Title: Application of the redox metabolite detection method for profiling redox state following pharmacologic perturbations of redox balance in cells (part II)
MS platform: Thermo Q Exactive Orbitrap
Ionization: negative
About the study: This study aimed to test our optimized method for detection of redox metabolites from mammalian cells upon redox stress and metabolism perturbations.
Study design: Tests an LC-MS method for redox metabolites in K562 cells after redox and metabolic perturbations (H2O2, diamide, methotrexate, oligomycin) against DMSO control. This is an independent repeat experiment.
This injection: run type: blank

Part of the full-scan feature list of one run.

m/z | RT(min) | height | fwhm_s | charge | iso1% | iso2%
96.960 | 17.16 | 1.9e4 | 24 | - | - | -
278.890 | 17.16 | 1.5e4 | 9 | - | - | -
150.002 | 17.19 | 2.3e4 | 46 | - | - | -
72.993 | 17.19 | 2.0e4 | 66 | - | - | -
170.082 | 17.19 | 1.8e4 | 28 | - | - | -
232.937 | 17.19 | 1.7e4 | 20 | - | - | -
93.018 | 17.19 | 1.5e4 | 42 | - | - | -
299.044 | 17.19 | 1.5e4 | 11 | - | - | -
225.150 | 17.19 | 1.5e4 | 9 | - | - | -
149.061 | 17.19 | 1.4e4 | 13 | - | - | -
201.113 | 17.19 | 1.3e4 | 9 | - | - | -
100.040 | 17.23 | 2.7e4 | 46 | - | - | -
356.868 | 17.23 | 1.9e4 | 18 | - | - | -
207.103 | 17.23 | 1.8e4 | 26 | - | - | -
125.061 | 17.23 | 1.7e4 | 44 | - | - | -
140.035 | 17.23 | 1.7e4 | 39 | - | - | -
82.030 | 17.23 | 1.6e4 | 18 | - | - | -
370.893 | 17.23 | 1.5e4 | 12 | - | - | -
118.942 | 17.23 | 1.5e4 | 9 | - | - | -
190.943 | 17.27 | 1.9e4 | 22 | - | - | -
312.910 | 17.27 | 1.8e4 | 32 | - | - | -
213.143 | 17.27 | 1.8e4 | 31 | - | - | -
96.009 | 17.27 | 1.6e4 | 28 | - | - | -
232.925 | 17.27 | 1.5e4 | 14 | - | - | -
170.102 | 17.27 | 1.3e4 | 11 | - | - | -
261.132 | 17.27 | 1.3e4 | 7 | - | - | -
362.855 | 17.30 | 2.7e4 | 6 | - | - | -
252.944 | 17.30 | 2.6e4 | 39 | - | - | -
86.025 | 17.30 | 1.8e4 | 20 | - | - | -
211.134 | 17.30 | 1.8e4 | 20 | - | - | -
298.047 | 17.30 | 1.7e4 | 19 | - | - | -
316.883 | 17.30 | 1.6e4 | 19 | - | - | -
123.045 | 17.30 | 1.5e4 | 11 | - | - | -
378.874 | 17.30 | 1.5e4 | 33 | - | - | -
103.999 | 17.30 | 1.5e4 | 11 | - | - | -
313.903 | 17.30 | 1.4e4 | 9 | - | - | -
281.907 | 17.30 | 1.4e4 | 14 | - | - | -
105.046 | 17.30 | 1.3e4 | 9 | - | - | -
154.088 | 17.34 | 2.3e4 | 123 | - | - | -
111.045 | 17.34 | 2.1e4 | 13 | - | - | -
364.844 | 17.34 | 1.9e4 | 8 | - | - | -
138.942 | 17.34 | 1.8e4 | 18 | - | - | -
109.041 | 17.37 | 2.4e4 | 140 | - | - | -
114.020 | 17.37 | 2.2e4 | 20 | - | - | -
93.001 | 17.37 | 2.1e4 | 99 | - | - | -
105.056 | 17.37 | 2.0e4 | 13 | - | - | -
173.118 | 17.37 | 1.8e4 | 15 | - | - | -
153.031 | 17.37 | 1.6e4 | 26 | - | - | -
265.164 | 17.37 | 1.5e4 | 11 | - | - | -
225.150 | 17.37 | 1.4e4 | 8 | - | - | -
160.062 | 17.37 | 1.3e4 | 9 | - | - | -
141.966 | 17.41 | 2.8e4 | 13 | - | - | -
198.990 | 17.41 | 2.5e4 | 55 | - | - | -
300.904 | 17.41 | 2.0e4 | 6 | - | - | -
134.961 | 17.41 | 1.8e4 | 31 | - | - | -
126.020 | 17.41 | 1.8e4 | 37 | - | - | -
300.894 | 17.41 | 1.7e4 | 7 | - | - | -
436.830 | 17.41 | 1.6e4 | 11 | - | - | -
239.129 | 17.41 | 1.5e4 | 9 | - | - | -
164.940 | 17.41 | 1.4e4 | 13 | - | - | -
180.067 | 17.41 | 1.4e4 | 9 | - | - | -
256.916 | 17.41 | 1.3e4 | 22 | - | - | -
245.039 | 17.41 | 1.3e4 | 11 | - | - | -
154.972 | 17.45 | 2.0e4 | 50 | - | - | -
174.975 | 17.45 | 1.9e4 | 53 | - | - | -
201.113 | 17.45 | 1.6e4 | 15 | - | - | -
142.051 | 17.45 | 1.4e4 | 13 | - | - | -
410.837 | 17.45 | 1.4e4 | 15 | - | - | -
260.892 | 17.45 | 1.3e4 | 8 | - | - | -
145.014 | 17.48 | 1.7e4 | 55 | - | - | -
93.019 | 17.48 | 1.7e4 | 15 | - | - | -
242.176 | 17.48 | 1.7e4 | 8 | - | - | -
96.009 | 17.48 | 1.7e4 | 9 | - | - | -
338.897 | 17.48 | 1.3e4 | 11 | - | - | -
223.134 | 17.52 | 2.1e4 | 21 | - | - | -
117.056 | 17.52 | 2.1e4 | 57 | - | - | -
199.134 | 17.52 | 1.9e4 | 22 | - | - | -
121.041 | 17.52 | 1.8e4 | 13 | - | - | -
112.040 | 17.52 | 1.8e4 | 20 | - | - | -
125.097 | 17.52 | 1.6e4 | 11 | - | - | -
322.863 | 17.52 | 1.4e4 | 9 | - | - | -
224.948 | 17.56 | 2.2e4 | 35 | - | - | -
238.889 | 17.56 | 1.8e4 | 10 | - | - | -
83.014 | 17.56 | 1.6e4 | 39 | - | - | -
134.982 | 17.56 | 1.4e4 | 28 | - | - | -
247.170 | 17.56 | 1.4e4 | 9 | - | - | -
358.908 | 17.56 | 1.4e4 | 9 | - | - | -
211.134 | 17.59 | 1.9e4 | 9 | - | - | -
256.911 | 17.59 | 1.7e4 | 5 | - | - | -
268.920 | 17.59 | 1.7e4 | 7 | - | - | -
338.989 | 17.59 | 1.6e4 | 15 | - | - | -
314.907 | 17.59 | 1.6e4 | 9 | - | - | -
234.926 | 17.59 | 1.5e4 | 10 | - | - | -
156.067 | 17.59 | 1.5e4 | 15 | - | - | -
279.233 | 17.61 | 1.4e4 | 7 | - | - | -
116.072 | 17.63 | 2.4e4 | 33 | - | - | -
210.918 | 17.63 | 1.6e4 | 15 | - | - | -
372.878 | 17.63 | 1.5e4 | 9 | - | - | -
207.103 | 17.63 | 1.5e4 | 11 | - | - | -
82.030 | 17.63 | 1.4e4 | 9 | - | - | -
490.875 | 17.63 | 1.3e4 | 9 | - | - | -
236.174 | 17.65 | 1.4e4 | 4 | - | - | -
159.066 | 17.67 | 2.3e4 | 35 | - | - | -
143.035 | 17.67 | 2.3e4 | 55 | - | - | -
151.077 | 17.67 | 1.7e4 | 13 | - | - | -
342.873 | 17.67 | 1.7e4 | 26 | - | - | -
268.071 | 17.67 | 1.6e4 | 12 | - | - | -
170.102 | 17.67 | 1.5e4 | 11 | - | - | -
284.268 | 17.67 | 1.4e4 | 7 | - | - | -
240.946 | 17.70 | 1.5e4 | 8 | - | - | -
112.999 | 17.70 | 1.5e4 | 15 | - | - | -
290.017 | 17.70 | 1.4e4 | 9 | - | - | -
190.943 | 17.70 | 1.4e4 | 26 | - | - | -
262.153 | 17.70 | 1.4e4 | 17 | - | - | -
288.895 | 17.70 | 1.3e4 | 12 | - | - | -
96.960 | 17.74 | 2.3e4 | 48 | - | - | -
174.041 | 17.74 | 1.5e4 | 15 | - | - | -
105.046 | 17.74 | 1.5e4 | 9 | - | - | -
119.035 | 17.78 | 1.7e4 | 33 | - | - | -
255.901 | 17.78 | 1.5e4 | 13 | - | - | -
313.902 | 17.78 | 1.4e4 | 13 | - | - | -
173.978 | 17.78 | 1.3e4 | 13 | - | - | -
378.850 | 17.78 | 1.3e4 | 4 | - | - | -
86.025 | 17.81 | 2.2e4 | 70 | - | - | -
300.894 | 17.81 | 2.1e4 | 6 | - | - | -
259.920 | 17.81 | 2.0e4 | 7 | - | - | -
142.051 | 17.81 | 2.0e4 | 13 | - | - | -
141.967 | 17.81 | 1.9e4 | 31 | - | - | -
180.060 | 17.81 | 1.7e4 | 9 | - | - | -
112.040 | 17.81 | 1.6e4 | 35 | - | - | -
288.895 | 17.81 | 1.6e4 | 7 | - | - | -
223.077 | 17.81 | 1.6e4 | 11 | - | - | -
378.874 | 17.81 | 1.3e4 | 8 | - | - | -
299.045 | 17.81 | 1.3e4 | 9 | - | - | -
105.056 | 17.85 | 2.4e4 | 15 | - | - | -
114.020 | 17.85 | 2.3e4 | 24 | - | - | -
274.925 | 17.85 | 2.3e4 | 73 | - | - | -
121.066 | 17.85 | 1.8e4 | 85 | - | - | -
131.071 | 17.85 | 1.6e4 | 28 | - | - | -
211.134 | 17.85 | 1.5e4 | 26 | - | - | -
232.937 | 17.85 | 1.4e4 | 14 | - | - | -
123.902 | 17.89 | 2.6e4 | 182 | - | - | -
153.092 | 17.89 | 2.2e4 | 33 | - | - | -
228.205 | 17.89 | 1.8e4 | 10 | - | - | -
123.056 | 17.89 | 1.6e4 | 42 | - | - | -
164.035 | 17.89 | 1.5e4 | 11 | - | - | -
133.014 | 17.89 | 1.5e4 | 9 | - | - | -
311.891 | 17.89 | 1.4e4 | 10 | - | - | -
127.040 | 17.92 | 2.2e4 | 77 | - | - | -
134.961 | 17.92 | 1.8e4 | 9 | - | - | -
232.925 | 17.92 | 1.7e4 | 9 | - | - | -
190.919 | 17.92 | 1.7e4 | 18 | - | - | -
306.885 | 17.92 | 1.3e4 | 9 | - | - | -
236.174 | 17.92 | 1.3e4 | 4 | - | - | -
227.129 | 17.92 | 1.3e4 | 10 | - | - | -
145.124 | 17.96 | 3.0e4 | 99 | - | - | -
170.082 | 17.96 | 1.6e4 | 33 | - | - | -
272.019 | 17.96 | 1.3e4 | 11 | - | - | -
125.061 | 17.99 | 2.1e4 | 44 | - | - | -
336.868 | 17.99 | 2.0e4 | 6 | - | - | -
96.009 | 17.99 | 2.0e4 | 9 | - | - | -
138.942 | 17.99 | 1.9e4 | 46 | - | - | -
141.056 | 17.99 | 1.6e4 | 20 | - | - | -
207.103 | 18.03 | 2.2e4 | 24 | - | - | -
227.072 | 18.03 | 2.2e4 | 18 | - | - | -
151.077 | 18.03 | 2.0e4 | 35 | - | - | -
156.949 | 18.03 | 2.0e4 | 57 | - | - | -
137.987 | 18.03 | 1.9e4 | 22 | - | - | -
159.103 | 18.03 | 1.9e4 | 26 | - | - | -
145.014 | 18.03 | 1.6e4 | 15 | - | - | -
242.176 | 18.03 | 1.3e4 | 4 | - | - | -
255.901 | 18.07 | 2.3e4 | 7 | - | - | -
190.943 | 18.07 | 1.9e4 | 13 | - | - | -
74.025 | 18.07 | 1.7e4 | 31 | - | - | -
153.031 | 18.07 | 1.7e4 | 18 | - | - | -
117.056 | 18.07 | 1.6e4 | 15 | - | - | -
236.174 | 18.07 | 1.4e4 | 4 | - | - | -
410.886 | 18.07 | 1.4e4 | 6 | - | - | -
287.923 | 18.07 | 1.3e4 | 11 | - | - | -
92.026 | 18.07 | 1.3e4 | 18 | - | - | -
82.030 | 18.07 | 1.3e4 | 48 | - | - | -
166.041 | 18.10 | 2.0e4 | 53 | - | - | -
198.924 | 18.10 | 1.9e4 | 18 | - | - | -
74.033 | 18.10 | 1.9e4 | 35 | - | - | -
152.989 | 18.10 | 1.3e4 | 24 | - | - | -
416.842 | 18.14 | 2.4e4 | 9 | - | - | -
223.134 | 18.14 | 2.3e4 | 11 | - | - | -
83.014 | 18.14 | 1.8e4 | 9 | - | - | -
313.903 | 18.14 | 1.4e4 | 9 | - | - | -
176.936 | 18.14 | 1.4e4 | 22 | - | - | -
333.881 | 18.14 | 1.4e4 | 21 | - | - | -
139.077 | 18.14 | 1.3e4 | 9 | - | - | -
198.005 | 18.18 | 1.7e4 | 20 | - | - | -
93.001 | 18.18 | 1.6e4 | 33 | - | - | -
311.891 | 18.18 | 1.6e4 | 11 | - | - | -
289.897 | 18.18 | 1.5e4 | 4 | - | - | -
238.109 | 18.21 | 2.2e4 | 9 | - | - | -
303.903 | 18.21 | 2.0e4 | 18 | - | - | -
221.182 | 18.21 | 1.6e4 | 8 | - | - | -
292.906 | 18.21 | 1.5e4 | 6 | - | - | -
134.973 | 18.21 | 1.3e4 | 24 | - | - | -
227.916 | 18.25 | 3.0e4 | 4 | - | - | -
114.020 | 18.25 | 2.2e4 | 9 | - | - | -
141.966 | 18.25 | 2.2e4 | 31 | - | - | -
140.035 | 18.25 | 2.2e4 | 20 | - | - | -
96.009 | 18.25 | 1.8e4 | 15 | - | - | -
356.868 | 18.25 | 1.7e4 | 17 | - | - | -
169.087 | 18.29 | 3.0e4 | 39 | - | - | -
241.145 | 18.29 | 2.6e4 | 20 | - | - | -
249.171 | 18.29 | 2.4e4 | 9 | - | - | -
275.013 | 18.29 | 1.3e4 | 37 | - | - | -
225.150 | 18.29 | 1.3e4 | 7 | - | - | -
173.118 | 18.29 | 1.3e4 | 9 | - | - | -
211.134 | 18.32 | 1.8e4 | 13 | - | - | -
154.972 | 18.32 | 1.7e4 | 28 | - | - | -
227.129 | 18.32 | 1.7e4 | 17 | - | - | -
406.869 | 18.32 | 1.6e4 | 9 | - | - | -
254.926 | 18.32 | 1.4e4 | 28 | - | - | -
165.997 | 18.32 | 1.3e4 | 11 | - | - | -
262.153 | 18.32 | 1.3e4 | 9 | - | - | -
208.954 | 18.36 | 1.9e4 | 68 | - | - | -
150.002 | 18.40 | 2.4e4 | 37 | - | - | -
199.134 | 18.40 | 2.0e4 | 50 | - | - | -
83.014 | 18.40 | 1.9e4 | 46 | - | - | -
322.899 | 18.40 | 1.5e4 | 22 | - | - | -
173.046 | 18.40 | 1.3e4 | 11 | - | - | -
238.109 | 18.43 | 2.0e4 | 14 | - | - | -
74.025 | 18.43 | 1.5e4 | 13 | - | - | -
283.906 | 18.43 | 1.3e4 | 9 | - | - | -
256.916 | 18.43 | 1.3e4 | 13 | - | - | -
452.810 | 18.43 | 1.3e4 | 15 | - | - | -
269.249 | 18.47 | 2.5e4 | 11 | - | - | -
194.082 | 18.47 | 2.3e4 | 48 | - | - | -
207.103 | 18.47 | 2.0e4 | 9 | - | - | -
159.103 | 18.47 | 1.8e4 | 9 | - | - | -
141.056 | 18.47 | 1.6e4 | 15 | - | - | -
222.880 | 18.47 | 1.4e4 | 33 | - | - | -
338.989 | 18.47 | 1.4e4 | 8 | - | - | -
136.962 | 18.47 | 1.3e4 | 11 | - | - | -
259.919 | 18.51 | 2.2e4 | 18 | - | - | -
93.018 | 18.51 | 1.6e4 | 26 | - | - | -
198.005 | 18.51 | 1.6e4 | 20 | - | - | -
258.948 | 18.54 | 2.6e4 | 79 | - | - | -
201.113 | 18.54 | 2.0e4 | 70 | - | - | -
153.092 | 18.54 | 2.0e4 | 42 | - | - | -
126.020 | 18.54 | 1.7e4 | 39 | - | - | -
290.030 | 18.54 | 1.5e4 | 21 | - | - | -
294.912 | 18.58 | 3.0e4 | 37 | - | - | -
103.040 | 18.58 | 2.6e4 | 109 | - | - | -
224.083 | 18.58 | 2.6e4 | 8 | - | - | -
99.045 | 18.58 | 2.5e4 | 70 | - | - | -
248.973 | 18.58 | 2.2e4 | 8 | - | - | -
145.014 | 18.58 | 2.0e4 | 22 | - | - | -
223.077 | 18.58 | 1.8e4 | 6 | - | - | -
168.050 | 18.58 | 1.8e4 | 26 | - | - | -
118.009 | 18.58 | 1.7e4 | 24 | - | - | -
546.824 | 18.58 | 1.5e4 | 7 | - | - | -
240.144 | 18.58 | 1.5e4 | 20 | - | - | -
145.087 | 18.58 | 1.3e4 | 13 | - | - | -
112.986 | 18.62 | 2.2e4 | 118 | - | - | -
142.963 | 18.62 | 2.2e4 | 44 | - | - | -
228.205 | 18.62 | 1.9e4 | 9 | - | - | -
345.888 | 18.62 | 1.7e4 | 6 | - | - | -
96.009 | 18.62 | 1.5e4 | 11 | - | - | -
152.989 | 18.62 | 1.5e4 | 11 | - | - | -
224.948 | 18.65 | 2.4e4 | 9 | - | - | -
354.879 | 18.65 | 2.0e4 | 10 | - | - | -
340.909 | 18.65 | 1.9e4 | 9 | - | - | -
187.061 | 18.65 | 1.8e4 | 20 | - | - | -
105.056 | 18.65 | 1.8e4 | 20 | - | - | -
127.004 | 18.65 | 1.7e4 | 42 | - | - | -
341.869 | 18.65 | 1.7e4 | 19 | - | - | -
220.919 | 18.65 | 1.6e4 | 7 | - | - | -
426.855 | 18.65 | 1.5e4 | 14 | - | - | -
125.061 | 18.65 | 1.5e4 | 37 | - | - | -
238.889 | 18.65 | 1.5e4 | 14 | - | - | -
436.832 | 18.65 | 1.4e4 | 9 | - | - | -
356.867 | 18.65 | 1.3e4 | 9 | - | - | -
299.044 | 18.65 | 1.3e4 | 15 | - | - | -
129.039 | 18.69 | 2.7e4 | 37 | - | - | -
377.984 | 18.69 | 2.5e4 | 23 | - | - | -
155.072 | 18.69 | 2.2e4 | 15 | - | - | -
236.105 | 18.69 | 1.9e4 | 18 | - | - | -
121.041 | 18.69 | 1.8e4 | 33 | - | - | -
422.231 | 18.69 | 1.8e4 | 22 | - | - | -
96.960 | 18.69 | 1.5e4 | 11 | - | - | -
336.868 | 18.69 | 1.5e4 | 11 | - | - | -
298.047 | 18.69 | 1.5e4 | 13 | - | - | -
140.035 | 18.69 | 1.4e4 | 11 | - | - | -
194.965 | 18.69 | 1.4e4 | 11 | - | - | -
143.035 | 18.72 | 2.8e4 | 48 | - | - | -
111.045 | 18.72 | 2.0e4 | 79 | - | - | -
93.001 | 18.72 | 2.0e4 | 18 | - | - | -
279.233 | 18.72 | 1.6e4 | 59 | - | - | -
196.936 | 18.72 | 1.6e4 | 11 | - | - | -
264.900 | 18.72 | 1.5e4 | 9 | - | - | -
331.000 | 18.72 | 1.4e4 | 14 | - | - | -
428.826 | 18.72 | 1.4e4 | 11 | - | - | -
134.973 | 18.72 | 1.3e4 | 18 | - | - | -
346.902 | 18.72 | 1.3e4 | 7 | - | - | -
114.020 | 18.76 | 2.3e4 | 28 | - | - | -
74.033 | 18.76 | 1.9e4 | 22 | - | - | -
308.883 | 18.76 | 1.9e4 | 9 | - | - | -
322.899 | 18.76 | 1.8e4 | 8 | - | - | -
366.889 | 18.76 | 1.5e4 | 20 | - | - | -
416.855 | 18.76 | 1.3e4 | 13 | - | - | -
169.087 | 18.80 | 2.7e4 | 39 | - | - | -
138.942 | 18.80 | 1.9e4 | 33 | - | - | -
131.071 | 18.80 | 1.7e4 | 9 | - | - | -
330.913 | 18.80 | 1.3e4 | 7 | - | - | -
255.901 | 18.83 | 1.8e4 | 10 | - | - | -
118.009 | 18.83 | 1.7e4 | 11 | - | - | -
137.987 | 18.83 | 1.7e4 | 20 | - | - | -
173.118 | 18.83 | 1.6e4 | 20 | - | - | -
272.019 | 18.83 | 1.6e4 | 19 | - | - | -
198.954 | 18.83 | 1.5e4 | 22 | - | - | -
125.024 | 18.87 | 2.8e4 | 31 | - | - | -
190.943 | 18.87 | 2.0e4 | 44 | - | - | -
211.134 | 18.87 | 1.3e4 | 20 | - | - | -
236.174 | 18.87 | 1.3e4 | 7 | - | - | -
280.930 | 18.87 | 1.3e4 | 4 | - | - | -
283.906 | 18.91 | 2.3e4 | 21 | - | - | -
141.966 | 18.91 | 1.9e4 | 15 | - | - | -
227.129 | 18.91 | 1.3e4 | 4 | - | - | -
109.041 | 18.94 | 2.7e4 | 77 | - | - | -
194.082 | 18.94 | 2.7e4 | 50 | - | - | -
340.898 | 18.94 | 2.1e4 | 13 | - | - | -
259.919 | 18.94 | 1.7e4 | 26 | - | - | -
464.992 | 18.94 | 1.7e4 | 18 | - | - | -
187.061 | 18.94 | 1.6e4 | 18 | - | - | -
163.077 | 18.94 | 1.6e4 | 31 | - | - | -
247.170 | 18.94 | 1.6e4 | 9 | - | - | -
123.009 | 18.94 | 1.4e4 | 13 | - | - | -
126.020 | 18.94 | 1.3e4 | 9 | - | - | -
159.066 | 18.98 | 2.6e4 | 59 | - | - | -
183.103 | 18.98 | 2.5e4 | 134 | - | - | -
361.866 | 18.98 | 2.5e4 | 8 | - | - | -
352.863 | 18.98 | 2.4e4 | 18 | - | - | -
168.050 | 18.98 | 2.3e4 | 15 | - | - | -
253.217 | 18.98 | 2.0e4 | 31 | - | - | -
154.947 | 18.98 | 1.8e4 | 15 | - | - | -
406.870 | 18.98 | 1.6e4 | 18 | - | - | -
286.891 | 18.98 | 1.5e4 | 9 | - | - | -
296.883 | 18.98 | 1.3e4 | 9 | - | - | -
332.901 | 19.02 | 2.7e4 | 34 | - | - | -
280.898 | 19.02 | 2.4e4 | 15 | - | - | -
290.029 | 19.02 | 1.8e4 | 18 | - | - | -
476.837 | 19.02 | 1.7e4 | 9 | - | - | -
117.056 | 19.02 | 1.5e4 | 9 | - | - | -
96.009 | 19.02 | 1.3e4 | 22 | - | - | -
320.897 | 19.02 | 1.3e4 | 7 | - | - | -
366.889 | 19.04 | 2.2e4 | 18 | - | - | -
365.884 | 19.05 | 3.0e4 | 15 | - | - | -
345.888 | 19.05 | 2.6e4 | 12 | - | - | -
80.012 | 19.05 | 2.5e4 | 35 | - | - | -
207.103 | 19.05 | 2.4e4 | 26 | - | - | -
398.870 | 19.05 | 2.3e4 | 3 | - | - | -
320.875 | 19.05 | 2.1e4 | 23 | - | - | -
105.056 | 19.05 | 1.6e4 | 18 | - | - | -
198.005 | 19.05 | 1.6e4 | 9 | - | - | -
330.871 | 19.05 | 1.4e4 | 10 | - | - | -
548.817 | 19.09 | 2.5e4 | 12 | - | - | -
523.819 | 19.09 | 2.2e4 | 12 | - | - | -
375.869 | 19.09 | 2.2e4 | 11 | - | - | -
341.869 | 19.09 | 2.2e4 | 22 | - | - | -
518.850 | 19.09 | 2.0e4 | 18 | - | - | -
484.837 | 19.09 | 2.0e4 | 15 | - | - | -
170.102 | 19.09 | 1.8e4 | 24 | - | - | -
350.893 | 19.09 | 1.4e4 | 13 | - | - | -
261.132 | 19.09 | 1.4e4 | 13 | - | - | -
346.888 | 19.09 | 1.3e4 | 4 | - | - | -
295.138 | 19.09 | 1.3e4 | 31 | - | - | -
458.827 | 19.11 | 2.5e4 | 22 | - | - | -
540.806 | 19.11 | 2.3e4 | 28 | - | - | -
522.806 | 19.11 | 1.7e4 | 22 | - | - | -
568.815 | 19.13 | 2.9e4 | 10 | - | - | -
376.882 | 19.13 | 2.5e4 | 14 | - | - | -
406.882 | 19.13 | 2.4e4 | 19 | - | - | -
357.885 | 19.13 | 2.4e4 | 7 | - | - | -
406.859 | 19.13 | 2.2e4 | 32 | - | - | -
322.900 | 19.13 | 2.2e4 | 11 | - | - | -
601.800 | 19.13 | 2.1e4 | 11 | - | - | -
424.852 | 19.13 | 2.1e4 | 9 | - | - | -
562.799 | 19.13 | 2.0e4 | 20 | - | - | -
503.824 | 19.13 | 2.0e4 | 10 | - | - | -
288.920 | 19.13 | 1.9e4 | 7 | - | - | -
333.899 | 19.13 | 1.9e4 | 20 | - | - | -
153.092 | 19.13 | 1.9e4 | 9 | - | - | -
112.986 | 19.13 | 1.9e4 | 15 | - | - | -
609.790 | 19.13 | 1.8e4 | 9 | - | - | -
632.795 | 19.13 | 1.6e4 | 13 | - | - | -
166.051 | 19.13 | 1.5e4 | 11 | - | - | -
559.816 | 19.13 | 1.5e4 | 9 | - | - | -
279.233 | 19.13 | 1.3e4 | 13 | - | - | -
495.835 | 19.15 | 2.6e4 | 14 | - | - | -
718.765 | 19.16 | 3.0e4 | 18 | - | - | -
150.002 | 19.16 | 2.9e4 | 15 | - | - | -
396.862 | 19.16 | 2.8e4 | 11 | - | - | -
556.807 | 19.16 | 2.7e4 | 10 | - | - | -
229.935 | 19.16 | 2.7e4 | 38 | - | - | -
